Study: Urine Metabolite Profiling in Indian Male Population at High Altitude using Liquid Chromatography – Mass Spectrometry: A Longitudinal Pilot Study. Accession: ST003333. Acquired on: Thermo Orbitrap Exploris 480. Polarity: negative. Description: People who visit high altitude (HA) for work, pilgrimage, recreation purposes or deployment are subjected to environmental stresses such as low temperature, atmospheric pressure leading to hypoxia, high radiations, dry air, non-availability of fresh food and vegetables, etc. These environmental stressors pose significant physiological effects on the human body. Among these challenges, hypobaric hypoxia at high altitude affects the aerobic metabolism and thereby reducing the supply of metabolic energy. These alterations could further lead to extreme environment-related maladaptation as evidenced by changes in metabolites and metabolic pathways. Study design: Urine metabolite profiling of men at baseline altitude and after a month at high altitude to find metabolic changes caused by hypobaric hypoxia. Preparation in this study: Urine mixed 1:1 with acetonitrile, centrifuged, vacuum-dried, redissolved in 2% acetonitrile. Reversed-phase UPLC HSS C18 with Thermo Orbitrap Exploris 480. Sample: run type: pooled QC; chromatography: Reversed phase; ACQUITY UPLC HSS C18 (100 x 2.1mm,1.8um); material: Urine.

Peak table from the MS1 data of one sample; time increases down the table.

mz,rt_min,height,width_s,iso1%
445.1697,5.22,5.0e6,21,27
667.2694,5.22,4.8e6,4,-
584.1054,5.22,4.5e6,6,-
226.3910,5.22,3.6e6,5,-
637.2590,5.22,3.5e6,5,-
633.1371,5.22,3.5e6,6,-
611.2434,5.22,3.2e6,6,-
283.9858,5.22,2.6e6,9,-
306.1005,5.22,2.4e6,10,-
361.0696,5.22,2.1e6,6,-
342.1656,5.22,2.0e6,10,-
567.1265,5.24,1.1e7,5,33
549.1943,5.24,9.6e6,7,29
127.0509,5.24,8.3e6,6,-
605.1964,5.24,7.2e6,4,-
625.2591,5.24,6.9e6,6,-
467.1111,5.24,4.3e6,6,-
279.0975,5.24,4.1e6,5,-
327.0708,5.24,3.0e6,5,-
509.1212,5.24,2.8e6,5,-
217.0166,5.24,2.2e6,4,-
299.0784,5.24,1.9e6,12,-
567.2532,5.24,1.8e6,7,-
667.3058,5.24,1.8e6,8,-
245.0921,5.25,9.1e6,6,-
226.3875,5.25,7.7e6,5,-
627.2746,5.25,3.4e6,7,-
230.1023,5.25,3.0e6,6,-
681.2847,5.25,2.6e6,7,-
262.0097,5.25,2.6e6,10,-
219.1130,5.25,2.5e6,6,-
595.2483,5.25,2.1e6,7,-
459.1489,5.25,1.9e6,20,-
165.0186,5.27,1.3e7,6,-
313.1028,5.27,1.0e7,5,-
307.1207,5.27,6.6e6,5,-
787.2875,5.27,5.4e6,4,-
623.2430,5.27,4.9e6,8,36
571.2309,5.27,4.8e6,4,-
121.0292,5.27,4.5e6,7,-
577.2122,5.27,4.3e6,4,-
332.0796,5.29,1.1e7,4,-
621.2277,5.29,6.0e6,5,45
291.0168,5.29,5.2e6,5,-
665.2538,5.29,5.1e6,5,-
317.0323,5.29,4.8e6,5,-
443.0635,5.29,4.5e6,4,-
357.0812,5.29,3.9e6,6,-
278.0658,5.29,3.3e6,3,-
429.1384,5.29,1.9e6,4,-
641.2541,5.29,1.8e6,14,-
141.0552,5.29,1.8e6,6,-
259.0271,5.30,1.4e7,5,-
230.9959,5.30,1.1e7,6,7
609.2276,5.30,8.2e6,5,31
275.1060,5.30,7.1e6,4,-
616.1073,5.30,7.0e6,3,-
347.0967,5.30,7.0e6,5,-
339.0275,5.30,5.7e6,4,-
233.1020,5.30,5.6e6,4,-
447.1853,5.30,4.9e6,57,-
609.2638,5.30,4.1e6,9,-
115.0762,5.30,3.1e6,9,-
300.0534,5.30,3.1e6,3,-
151.0395,5.30,2.3e6,10,-
264.9834,5.30,2.0e6,9,-
257.1020,5.32,1.5e7,4,19
345.1175,5.32,1.5e7,5,20
539.1317,5.32,1.3e7,5,25
336.0712,5.32,9.0e6,5,-
425.1408,5.32,8.5e6,4,-
220.0606,5.32,5.1e6,4,-
576.1733,5.32,4.9e6,5,-
201.1124,5.32,4.6e6,15,-
343.0655,5.32,4.6e6,5,-
279.0532,5.32,4.3e6,5,-
549.0796,5.32,4.0e6,3,-
389.1072,5.32,3.4e6,11,-
590.1525,5.32,3.3e6,5,-
189.1124,5.32,2.1e6,6,-
618.1835,5.32,2.0e6,7,-
446.9920,5.32,2.0e6,5,-
387.1280,5.32,1.8e6,24,-
363.1644,5.34,1.6e7,9,14
315.0709,5.34,6.1e6,5,-
451.0993,5.34,4.7e6,5,-
163.0394,5.34,2.8e6,4,-
439.1356,5.34,2.8e6,4,-
255.0863,5.34,2.3e6,5,-
277.0916,5.34,2.1e6,5,-
596.1059,5.34,1.9e6,4,-
158.0816,5.34,1.9e6,31,-
271.0270,5.34,1.8e6,6,-
399.1279,5.36,1.5e7,5,21
179.0342,5.36,9.9e6,5,-
403.1955,5.36,5.2e6,5,29
568.1108,5.36,3.7e6,5,-
249.0064,5.36,3.5e6,6,-
225.0760,5.36,3.4e6,5,-
612.1368,5.36,3.2e6,5,-
347.1695,5.36,3.0e6,5,-
319.1387,5.36,2.7e6,6,-
488.0305,5.36,2.6e6,4,-
195.0654,5.36,2.2e6,7,-
675.1568,5.36,2.1e6,3,-
399.1868,5.36,2.1e6,10,-
510.0122,5.36,1.9e6,4,-
143.0709,5.36,1.9e6,6,-
173.0925,5.36,1.9e6,4,-
125.0604,5.36,1.8e6,9,-
180.0659,5.37,1.3e7,5,-
301.1281,5.37,8.4e6,10,16
345.1540,5.37,7.1e6,10,21
261.1332,5.37,5.8e6,5,-
339.0706,5.37,5.7e6,6,-
322.0953,5.37,4.2e6,5,-
130.0870,5.37,2.9e6,6,-
319.0117,5.37,2.7e6,6,-
554.0950,5.37,1.9e6,4,-
517.1475,5.39,1.3e7,5,22
597.2278,5.39,7.4e6,4,34
405.1749,5.39,7.2e6,14,23
126.0305,5.39,6.6e6,36,-
455.1539,5.39,3.5e6,5,-
587.2800,5.39,3.5e6,4,-
454.1271,5.41,1.5e7,5,22
195.8100,5.41,1.3e7,12,-
303.1437,5.41,1.2e7,7,15
505.2281,5.41,9.3e6,5,28
239.9963,5.41,8.9e6,4,-
199.8042,5.41,7.7e6,12,-
223.1078,5.41,4.6e6,5,-
242.1156,5.41,4.1e6,5,-
256.9751,5.41,3.7e6,5,-
415.1591,5.41,3.4e6,5,-
202.0713,5.41,3.0e6,5,-
305.0325,5.41,3.0e6,4,-
401.9593,5.41,2.9e6,4,-
292.0847,5.41,2.6e6,10,-
234.0795,5.41,2.6e6,5,-
401.1548,5.41,2.4e6,4,-
290.1056,5.41,2.4e6,6,-
403.9561,5.41,2.2e6,4,-
298.1283,5.41,2.1e6,5,-
277.0012,5.42,1.3e7,5,-
599.2436,5.42,1.1e7,4,25
377.0895,5.42,6.2e6,7,16
231.0323,5.42,5.6e6,5,-
342.1002,5.42,4.7e6,4,-
231.0864,5.42,3.8e6,6,-
402.1468,5.42,3.8e6,15,-
343.1020,5.42,3.6e6,5,-
595.2122,5.42,3.5e6,4,-
209.0446,5.42,2.7e6,5,-
175.0969,5.42,2.6e6,6,-
278.9992,5.42,2.5e6,5,-
621.1071,5.42,2.1e6,4,-
503.2128,5.42,2.0e6,4,-
375.1284,5.44,1.2e7,6,22
246.9907,5.44,7.8e6,6,-
353.0863,5.44,6.1e6,4,-
247.0270,5.44,5.3e6,5,-
191.0342,5.44,5.1e6,5,-
301.0852,5.44,3.5e6,4,-
341.1227,5.44,3.1e6,5,-
210.0763,5.44,3.0e6,6,-
252.9836,5.44,2.8e6,5,-
170.0816,5.44,2.3e6,7,-
393.1386,5.44,2.3e6,6,-
367.1017,5.44,2.1e6,7,-
621.2278,5.44,1.8e6,4,-
218.9960,5.46,1.3e7,7,8
409.1520,5.46,8.7e6,5,18
153.0188,5.46,7.6e6,6,-
162.0224,5.46,7.0e6,7,-
335.1335,5.46,4.6e6,8,-
344.1812,5.46,2.0e6,7,-
240.9803,5.47,1.6e7,5,10
302.1233,5.47,5.2e6,4,-
173.0812,5.47,4.5e6,6,-
287.1488,5.47,4.3e6,43,16
274.0060,5.47,4.1e6,6,-
329.0866,5.47,3.9e6,4,-
561.1373,5.47,3.9e6,4,-
187.0968,5.47,3.2e6,17,-
229.0166,5.47,3.0e6,6,-
178.0265,5.47,2.6e6,4,-
134.0369,5.47,2.4e6,4,-
677.1731,5.47,2.2e6,7,-
500.1323,5.47,2.2e6,5,-
287.1237,5.49,1.6e7,5,15
269.1133,5.49,1.2e7,4,-
383.0967,5.49,1.2e7,5,17
457.1128,5.49,7.2e6,4,-
222.0399,5.49,5.6e6,5,-
382.0762,5.49,4.6e6,5,-
282.0793,5.49,4.3e6,5,-
161.0238,5.49,4.2e6,5,-
304.0848,5.49,3.4e6,5,-
165.0550,5.49,2.7e6,6,-
366.1211,5.49,2.2e6,3,-
647.1628,5.49,1.8e6,5,-
509.0372,5.49,1.8e6,5,-
471.1489,5.49,1.8e6,5,-
179.0706,5.51,1.3e7,5,-
113.0241,5.51,9.2e6,4,-
725.1906,5.51,6.5e6,3,-
269.0656,5.51,6.0e6,4,-
113.0605,5.51,5.9e6,6,-
568.1108,5.51,5.7e6,4,-
645.1834,5.51,4.9e6,5,32
619.2117,5.51,4.6e6,4,-
220.0606,5.51,4.5e6,4,-
391.0784,5.51,4.2e6,4,-
183.0291,5.51,4.0e6,4,-
615.2266,5.51,2.5e6,4,-
313.1393,5.51,2.5e6,6,-
673.1784,5.52,1.0e7,5,-
194.0451,5.52,7.7e6,5,-
399.1279,5.52,7.5e6,5,-
727.2069,5.52,7.5e6,4,-
755.2737,5.52,7.2e6,4,-
294.1005,5.52,5.6e6,6,-
715.2428,5.52,4.6e6,4,31
435.1398,5.52,4.2e6,5,-
333.0637,5.52,3.1e6,4,-
359.0968,5.52,2.9e6,11,-
223.0603,5.52,2.8e6,5,-
244.0275,5.52,2.7e6,6,-
584.1056,5.52,2.7e6,4,-
285.1444,5.52,2.7e6,5,-
731.2383,5.52,2.5e6,4,-
285.1695,5.52,2.5e6,4,-
695.1797,5.52,2.3e6,5,-
699.2479,5.52,2.1e6,3,-
262.0744,5.52,1.7e6,7,-
339.0706,5.54,8.1e6,5,-
612.1729,5.54,6.0e6,6,41
248.0951,5.54,6.0e6,9,-
379.1593,5.54,5.4e6,10,24
230.9959,5.54,5.1e6,7,-
633.1830,5.54,4.6e6,5,43
559.1104,5.54,3.0e6,4,-
327.0707,5.54,3.0e6,5,-
281.0589,5.54,2.5e6,6,-
203.0102,5.54,1.8e6,8,-
150.0555,5.54,1.8e6,7,-
357.0812,5.56,9.9e6,5,-
403.1954,5.56,7.0e6,5,28
204.0007,5.56,6.9e6,9,-
127.0761,5.56,5.7e6,4,-
799.3362,5.56,5.7e6,4,-
195.0655,5.56,5.6e6,5,-
202.0535,5.56,4.8e6,4,-
247.0635,5.56,3.5e6,4,-
222.0796,5.56,2.4e6,6,-
160.8413,5.56,2.4e6,7,-
163.0394,5.56,2.3e6,5,-
109.0656,5.56,1.9e6,4,-
769.2531,5.56,1.8e6,5,-
177.0550,5.56,1.8e6,5,-
123.0448,5.57,1.0e7,8,14
326.0868,5.57,8.3e6,5,-
573.0896,5.57,8.2e6,5,25
342.1543,5.57,7.9e6,5,-
491.1319,5.57,5.1e6,5,-
563.1418,5.57,4.9e6,7,32
329.0865,5.57,4.6e6,4,-
249.0063,5.57,3.6e6,12,-
530.0950,5.57,2.7e6,4,-
289.1644,5.57,2.4e6,10,-
282.9576,5.57,2.3e6,6,-
553.1212,5.57,2.3e6,4,-
108.0214,5.57,2.1e6,5,-
370.0766,5.57,1.9e6,4,-
289.1281,5.57,1.8e6,5,-
607.1679,5.59,9.3e6,7,31
363.1182,5.59,8.2e6,4,-
239.0915,5.59,5.0e6,5,-
535.1800,5.59,3.6e6,4,-
428.9913,5.59,3.6e6,5,-
372.1833,5.59,2.7e6,5,-
407.0094,5.59,2.6e6,5,-
579.1366,5.59,1.8e6,9,-
401.1072,5.61,1.4e7,5,-
647.1990,5.61,9.1e6,4,-
261.1332,5.61,8.8e6,7,15
371.1331,5.61,8.1e6,5,15
241.1072,5.61,8.0e6,9,-
203.0078,5.61,4.7e6,9,-
605.1527,5.61,4.1e6,8,31
305.0688,5.61,3.3e6,5,-
336.1474,5.61,3.2e6,4,-
362.1521,5.61,2.8e6,7,-
565.1575,5.61,2.5e6,7,-
203.0123,5.61,2.2e6,5,-
605.1164,5.61,1.9e6,4,-
144.0661,5.61,1.8e6,46,-
275.0220,5.62,9.5e6,6,-
454.0795,5.62,7.1e6,5,-
501.1495,5.62,6.1e6,4,-
711.2114,5.62,6.1e6,4,-
341.0862,5.62,4.9e6,6,-
589.1211,5.62,4.6e6,4,-
339.1070,5.62,4.2e6,6,-
100.0038,5.62,3.6e6,4,-
206.0813,5.62,3.5e6,4,-
311.0760,5.62,3.5e6,5,-
284.1492,5.62,2.5e6,4,-
759.2693,5.62,2.3e6,6,57
256.9751,5.62,2.2e6,6,-
397.1123,5.64,1.1e7,5,20
261.0427,5.64,5.7e6,5,-
286.0015,5.64,5.3e6,6,14
304.0848,5.64,5.2e6,5,-
365.1800,5.64,4.8e6,11,-
575.1053,5.64,4.6e6,6,33
605.1889,5.64,3.4e6,7,-
369.0269,5.64,3.4e6,4,-
305.1052,5.64,2.8e6,4,-
399.0914,5.64,2.5e6,4,-
423.2007,5.64,2.5e6,4,-
242.1024,5.64,2.1e6,9,-
358.0587,5.64,1.9e6,6,-
243.1340,5.66,1.3e7,5,-
315.1550,5.66,8.4e6,4,-
333.1179,5.66,8.2e6,6,15
320.1161,5.66,8.0e6,5,-
459.1255,5.66,6.6e6,5,-
228.0868,5.66,4.9e6,5,-
261.1234,5.66,3.3e6,5,-
223.0602,5.66,2.7e6,6,-
344.1812,5.66,2.7e6,5,-
195.0655,5.67,4.3e6,5,-
461.2009,5.67,3.1e6,20,-
327.1549,5.67,2.7e6,5,-
439.1358,5.67,2.4e6,9,-
338.0866,5.67,2.1e6,3,-
389.1437,5.67,2.0e6,11,-
581.1523,5.69,1.1e7,4,18
375.0740,5.69,6.9e6,5,18
457.1697,5.69,5.6e6,5,-
499.1372,5.69,4.9e6,4,-
325.0916,5.69,4.8e6,4,-
243.0322,5.69,4.1e6,5,-
162.0224,5.69,4.0e6,5,-
242.0119,5.69,3.7e6,5,-
130.0870,5.69,3.6e6,6,-
325.1392,5.69,3.0e6,5,-
665.1735,5.69,2.9e6,7,-
455.1540,5.69,2.4e6,13,-
521.1854,5.69,2.4e6,4,-
221.0446,5.69,2.3e6,4,-
207.0653,5.69,2.2e6,7,-
265.1182,5.69,2.1e6,5,-
317.0324,5.69,2.0e6,5,-
205.1073,5.69,1.8e6,5,-
113.0605,5.71,8.6e6,5,-
343.1383,5.71,7.9e6,19,-
590.1534,5.71,7.6e6,5,29
383.0425,5.71,6.0e6,6,12
680.2647,5.71,2.9e6,4,-
781.3108,5.71,2.8e6,5,-
508.1376,5.71,2.4e6,4,-
515.1221,5.73,1.5e7,4,28
605.2342,5.73,1.3e7,4,29
251.0121,5.73,1.0e7,6,13
213.0047,5.73,8.9e6,8,7
203.0916,5.73,7.4e6,4,-
706.2804,5.73,7.2e6,4,-
506.1217,5.73,4.8e6,5,-
220.0606,5.73,4.1e6,5,-
274.1107,5.73,3.8e6,5,-
616.1677,5.73,3.7e6,6,27
109.0292,5.73,3.3e6,8,-
391.0785,5.73,2.9e6,5,-
135.0084,5.73,2.4e6,9,-
240.0504,5.73,2.3e6,4,-
270.0066,5.73,2.1e6,6,-
487.2279,5.73,1.8e6,5,-
197.8071,5.74,1.5e7,26,-
230.0119,5.74,7.0e6,5,-
255.0864,5.74,6.6e6,4,-
512.2116,5.74,5.8e6,4,-
218.0450,5.74,4.2e6,5,-
123.0448,5.74,3.5e6,6,-
345.1176,5.74,3.2e6,5,-
271.1540,5.74,3.0e6,6,-
491.2114,5.74,2.9e6,6,-
281.0227,5.74,2.1e6,5,-
331.0481,5.74,2.0e6,6,-
614.1887,5.74,1.9e6,6,-
206.0450,5.76,8.1e6,5,-
328.1025,5.76,7.1e6,4,-
240.9802,5.76,4.3e6,5,-
337.0915,5.76,4.2e6,5,-
311.0760,5.76,3.6e6,5,-
331.1023,5.76,3.4e6,5,-
807.3264,5.76,2.3e6,6,-
147.0321,5.76,2.2e6,4,-
